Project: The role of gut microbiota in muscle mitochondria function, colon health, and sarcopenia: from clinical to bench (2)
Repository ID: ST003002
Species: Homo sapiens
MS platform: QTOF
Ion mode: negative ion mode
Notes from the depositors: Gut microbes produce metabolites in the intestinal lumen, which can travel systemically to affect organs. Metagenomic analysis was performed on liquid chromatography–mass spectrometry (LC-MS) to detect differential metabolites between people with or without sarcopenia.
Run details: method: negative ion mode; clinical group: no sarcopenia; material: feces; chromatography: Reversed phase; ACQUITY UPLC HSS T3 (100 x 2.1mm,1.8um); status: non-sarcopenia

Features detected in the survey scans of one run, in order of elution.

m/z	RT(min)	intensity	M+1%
186.056	4.09	7.6e2	-
172.040	4.09	6.3e2	-
981.015	4.09	3.5e2	-
162.056	4.09	3.1e2	-
268.953	4.09	2.4e2	-
567.313	4.09	6.2e2	-
103.921	4.09	4.4e2	-
165.021	4.09	3.8e2	-
245.139	4.11	7.4e2	-
198.907	4.11	3.2e2	-
113.989	4.11	2.9e2	-
217.851	4.11	2.4e2	-
319.128	4.12	4.0e2	-
243.898	4.12	3.4e2	-
1036.992	4.12	2.4e2	-
752.087	4.14	8.8e2	-
814.254	4.14	5.0e2	-
168.887	4.14	3.9e2	-
699.073	4.14	3.3e2	-
286.048	4.14	9.2e2	-
701.191	4.15	5.6e2	-
727.206	4.15	3.9e2	-
699.175	4.15	3.5e2	-
683.180	4.15	3.3e2	-
698.068	4.16	1.0e3	-
727.116	4.16	5.7e2	-
197.082	4.16	3.2e2	-
691.182	4.17	1.0e3	31
729.128	4.17	8.3e2	-
730.133	4.17	7.0e2	-
700.068	4.17	4.8e2	-
631.162	4.17	4.3e2	-
710.140	4.17	3.2e2	-
239.129	4.17	3.1e2	-
127.871	4.21	5.1e2	-
287.148	4.21	4.0e2	-
119.052	4.21	3.4e2	-
184.877	4.21	3.3e2	-
143.071	4.21	2.8e2	-
311.186	4.22	3.6e2	-
